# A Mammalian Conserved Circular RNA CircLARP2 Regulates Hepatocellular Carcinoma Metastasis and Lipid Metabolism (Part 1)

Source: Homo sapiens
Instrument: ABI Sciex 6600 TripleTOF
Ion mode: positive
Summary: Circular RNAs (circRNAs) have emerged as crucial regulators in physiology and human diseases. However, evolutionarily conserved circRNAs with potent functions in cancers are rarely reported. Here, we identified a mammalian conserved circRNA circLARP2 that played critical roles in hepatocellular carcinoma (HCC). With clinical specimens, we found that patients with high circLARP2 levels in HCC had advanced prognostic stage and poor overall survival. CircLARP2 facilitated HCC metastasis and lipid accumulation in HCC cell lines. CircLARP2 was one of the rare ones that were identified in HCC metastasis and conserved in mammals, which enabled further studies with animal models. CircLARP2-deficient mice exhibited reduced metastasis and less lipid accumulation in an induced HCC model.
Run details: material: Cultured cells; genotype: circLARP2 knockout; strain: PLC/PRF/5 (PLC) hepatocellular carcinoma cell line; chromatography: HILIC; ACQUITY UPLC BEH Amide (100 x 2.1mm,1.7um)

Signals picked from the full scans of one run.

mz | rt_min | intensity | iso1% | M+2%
740.5544 | 10.12 | 1.6e7 | 46 | -
1540.1724 | 10.12 | 1.6e7 | 82 | 37
814.5582 | 10.12 | 1.0e7 | 53 | -
1484.1392 | 10.12 | 9.0e6 | - | -
702.5867 | 10.12 | 7.9e6 | - | -
780.6117 | 10.12 | 7.8e6 | 54 | -
540.5343 | 10.12 | 7.5e6 | 37 | -
736.5250 | 10.12 | 5.8e6 | 45 | -
591.5333 | 10.12 | 5.4e6 | - | -
1527.1487 | 10.12 | 5.3e6 | - | -
522.5233 | 10.12 | 4.0e6 | - | -
617.5488 | 10.12 | 3.4e6 | - | -
838.5554 | 10.12 | 3.0e6 | - | -
1522.1200 | 10.12 | 2.0e6 | - | -
1460.1399 | 10.15 | 1.6e7 | 80 | 105
1535.1269 | 10.15 | 4.1e6 | - | -
849.6171 | 10.15 | 3.9e6 | - | -
1422.1220 | 10.15 | 3.6e6 | 72 | -
832.5821 | 10.15 | 2.9e6 | - | -
805.6361 | 10.15 | 2.7e6 | - | -
1520.1277 | 10.15 | 2.2e6 | - | -
1536.1732 | 10.16 | 1.5e7 | 83 | -
301.8336 | 10.16 | 1.2e7 | - | -
1485.1400 | 10.16 | 7.9e6 | - | -
625.5175 | 10.18 | 2.6e7 | 51 | -
1514.1718 | 10.18 | 1.7e7 | 55 | -
1511.1592 | 10.18 | 1.1e7 | - | -
643.5646 | 10.18 | 4.1e6 | 58 | -
536.5024 | 10.18 | 3.8e6 | - | -
1469.1051 | 10.18 | 3.4e6 | - | -
609.5224 | 10.18 | 1.3e7 | 46 | -
1562.1879 | 10.18 | 1.2e7 | 105 | -
754.5363 | 10.18 | 7.7e6 | - | -
648.4955 | 10.18 | 5.9e6 | 34 | -
1473.1406 | 10.18 | 2.3e6 | 74 | -
338.3410 | 10.18 | 1.8e6 | - | -
652.5355 | 10.18 | 1.6e6 | - | -
655.5643 | 10.20 | 9.3e6 | 39 | -
1560.1517 | 10.20 | 3.3e6 | - | -
1523.1484 | 10.20 | 2.0e6 | - | -
1543.1779 | 10.20 | 1.9e6 | - | -
1512.1710 | 10.21 | 2.6e7 | 88 | -
1052.7075 | 10.21 | 2.9e6 | - | -
1538.1855 | 10.22 | 1.3e7 | 92 | -
282.2783 | 10.22 | 2.0e6 | - | -
906.6050 | 10.23 | 2.5e7 | 43 | 14
889.5775 | 10.23 | 1.8e7 | 47 | 19
830.6029 | 10.23 | 8.3e6 | - | -
1567.1838 | 10.23 | 7.4e6 | 58 | -
1588.2000 | 10.23 | 7.4e6 | 111 | 62
341.3044 | 10.23 | 5.0e6 | - | -
911.5596 | 10.23 | 4.0e6 | 69 | -
1614.2129 | 10.23 | 2.5e6 | - | -
1565.1931 | 10.23 | 2.4e6 | - | -
313.2728 | 10.23 | 1.8e6 | - | -
777.5603 | 10.25 | 6.2e6 | 55 | -
934.6343 | 10.25 | 3.9e6 | 92 | -
635.5388 | 10.25 | 2.8e6 | - | -
1583.1811 | 10.25 | 2.4e6 | - | -
1524.1583 | 10.25 | 2.0e6 | - | -
754.5726 | 10.26 | 2.6e7 | 50 | -
1517.1697 | 10.26 | 5.7e6 | - | -
1604.1935 | 10.26 | 4.0e6 | 93 | 81
1453.1380 | 10.26 | 3.2e6 | - | -
1629.2006 | 10.26 | 2.8e6 | - | -
1592.1981 | 10.26 | 2.6e6 | 99 | -
721.6139 | 10.26 | 1.9e6 | - | -
1552.1666 | 10.27 | 1.1e7 | - | -
764.6138 | 10.27 | 5.4e6 | 53 | -
831.6062 | 10.27 | 4.7e6 | 43 | -
696.5751 | 10.27 | 2.8e6 | - | -
251.2000 | 10.27 | 2.6e6 | - | -
1602.1803 | 10.27 | 2.5e6 | - | -
842.6023 | 10.27 | 1.6e6 | - | -
792.5516 | 10.28 | 1.1e7 | - | -
856.5820 | 10.28 | 6.7e6 | 55 | -
806.5645 | 10.28 | 6.3e6 | - | -
1569.1640 | 10.28 | 3.6e6 | - | -
707.5395 | 10.28 | 2.7e6 | - | -
578.5211 | 10.28 | 2.4e6 | - | -
696.4914 | 10.28 | 2.0e6 | - | -
1613.0954 | 10.28 | 2.0e6 | - | -
1576.1612 | 10.28 | 1.8e6 | 115 | -
547.3985 | 10.29 | 3.9e6 | - | -
1645.1943 | 10.29 | 2.5e6 | - | -
819.5717 | 10.29 | 1.7e6 | - | -
731.5751 | 10.31 | 1.9e7 | - | -
1502.1515 | 10.31 | 1.1e7 | - | -
1553.1703 | 10.31 | 1.1e7 | 80 | -
1442.0923 | 10.31 | 8.0e6 | - | -
1558.1160 | 10.31 | 6.0e6 | 98 | -
1444.0983 | 10.31 | 4.2e6 | - | -
1618.1742 | 10.31 | 3.2e6 | 138 | -
1603.1827 | 10.31 | 3.1e6 | - | -
1557.1695 | 10.31 | 2.6e6 | - | -
1595.1776 | 10.31 | 2.5e6 | - | -
563.5025 | 10.32 | 1.8e7 | 40 | -
617.5489 | 10.32 | 1.8e7 | 47 | -
746.5120 | 10.32 | 1.0e7 | 52 | -
1578.1830 | 10.32 | 9.3e6 | 76 | 69
1508.1036 | 10.32 | 8.8e6 | 82 | -
793.5554 | 10.32 | 6.5e6 | - | -
577.5178 | 10.32 | 5.1e6 | - | -
1466.0611 | 10.32 | 4.3e6 | - | -
738.5416 | 10.32 | 4.2e6 | 42 | -
807.5693 | 10.32 | 3.8e6 | - | -
1424.1367 | 10.32 | 2.2e6 | - | -
877.5785 | 10.32 | 1.9e6 | - | -
269.2107 | 10.32 | 1.5e6 | - | -
1428.0401 | 10.33 | 4.6e6 | 103 | -
1398.0305 | 10.34 | 1.2e7 | 88 | 29
533.4921 | 10.34 | 1.2e7 | 35 | -
1443.0959 | 10.34 | 7.8e6 | - | -
732.5848 | 10.34 | 7.0e6 | - | -
311.2574 | 10.34 | 5.7e6 | - | -
1555.1811 | 10.34 | 4.8e6 | - | -
651.5327 | 10.34 | 3.2e6 | - | -
1497.1143 | 10.34 | 3.0e6 | - | -
1594.1810 | 10.34 | 3.0e6 | - | -
1584.1350 | 10.34 | 2.8e6 | - | -
434.2654 | 10.34 | 2.4e6 | - | -
484.2813 | 10.35 | 1.2e7 | 28 | -
266.2836 | 10.35 | 1.2e7 | 20 | -
1534.1186 | 10.35 | 5.8e6 | 85 | -
1424.0445 | 10.35 | 4.6e6 | 96 | 58
1467.0669 | 10.35 | 4.3e6 | - | -
1560.1314 | 10.35 | 4.1e6 | 90 | -
330.2785 | 10.35 | 3.9e6 | - | -
438.2974 | 10.35 | 3.5e6 | - | -
1492.0806 | 10.35 | 3.3e6 | 92 | -
1454.0568 | 10.35 | 3.3e6 | 82 | -
1581.1985 | 10.35 | 2.7e6 | - | -
1582.1814 | 10.35 | 2.7e6 | - | -
279.2679 | 10.35 | 2.5e6 | - | -
663.4527 | 10.35 | 1.7e6 | - | -
1474.0604 | 10.38 | 2.2e7 | 93 | 40
1452.1382 | 10.38 | 7.3e6 | 99 | -
723.5176 | 10.38 | 7.1e6 | - | -
1450.1459 | 10.38 | 2.2e6 | - | -
754.5362 | 10.39 | 2.4e7 | 56 | -
768.5520 | 10.39 | 1.9e7 | 55 | -
1458.0872 | 10.39 | 1.5e7 | 77 | 36
387.2886 | 10.39 | 1.0e7 | - | -
1500.0748 | 10.39 | 9.4e6 | 96 | -
627.5333 | 10.39 | 6.9e6 | 47 | -
1527.1508 | 10.39 | 4.5e6 | - | -
621.5226 | 10.39 | 3.4e6 | - | -
1475.1711 | 10.39 | 2.4e6 | - | -
844.6197 | 10.40 | 2.4e7 | 55 | 20
1478.1502 | 10.40 | 1.6e7 | 93 | 53
589.5179 | 10.40 | 1.5e7 | - | -
613.5182 | 10.40 | 7.0e6 | - | -
390.2758 | 10.40 | 5.9e6 | - | -
614.5214 | 10.40 | 4.7e6 | - | -
510.2970 | 10.40 | 4.5e6 | - | -
773.5238 | 10.40 | 2.8e6 | - | -
1544.1593 | 10.41 | 9.2e6 | 108 | -
1438.1177 | 10.41 | 8.7e6 | 90 | 56
780.5523 | 10.41 | 8.2e6 | 45 | -
832.6208 | 10.41 | 7.3e6 | 65 | -
559.5074 | 10.41 | 3.9e6 | - | -
1542.1765 | 10.41 | 2.7e6 | - | -
1484.1026 | 10.42 | 1.9e7 | 112 | 57
1465.1613 | 10.42 | 1.4e7 | 87 | 52
865.5781 | 10.42 | 3.2e6 | - | -
713.5922 | 10.42 | 2.2e6 | - | -
882.6028 | 10.42 | 2.2e6 | - | -
756.5889 | 10.44 | 1.9e7 | 38 | -
1504.1661 | 10.44 | 1.5e7 | 91 | 60
756.5488 | 10.44 | 1.1e7 | 49 | -
1464.1315 | 10.44 | 9.4e6 | - | -
1570.1761 | 10.44 | 8.9e6 | 79 | 54
1502.1541 | 10.44 | 8.0e6 | - | -
590.5207 | 10.44 | 6.9e6 | - | -
1597.1929 | 10.44 | 5.4e6 | 56 | -
753.5865 | 10.44 | 3.3e6 | - | -
605.5491 | 10.45 | 2.3e7 | 47 | -
1510.1187 | 10.45 | 2.2e7 | 92 | 39
1528.1648 | 10.45 | 1.1e7 | 104 | 91
782.6017 | 10.45 | 1.0e7 | 45 | -
1558.1756 | 10.45 | 5.2e6 | 85 | -
643.5651 | 10.45 | 3.8e6 | - | -
757.6230 | 10.45 | 3.6e6 | - | -
782.5648 | 10.46 | 2.1e7 | 43 | -
1491.1840 | 10.46 | 2.0e7 | 81 | 44
890.6555 | 10.47 | 5.8e6 | 74 | -
548.5387 | 10.47 | 3.4e6 | - | -
1536.1333 | 10.49 | 4.9e6 | 71 | -
1525.1765 | 10.52 | 7.2e6 | - | -
496.3382 | 10.52 | 3.3e6 | - | -
217.8751 | 10.53 | 4.2e6 | - | -
792.6109 | 10.55 | 1.2e7 | 58 | -
226.1197 | 10.56 | 2.3e6 | - | -
217.8713 | 10.61 | 3.9e6 | - | -
301.8331 | 10.61 | 1.6e7 | - | -
847.6382 | 10.61 | 5.7e6 | - | -
1552.1285 | 10.62 | 1.3e7 | 88 | 50
763.5483 | 10.64 | 7.6e6 | - | -
846.6357 | 10.64 | 7.6e6 | - | -
1570.1761 | 10.64 | 6.4e6 | 89 | -
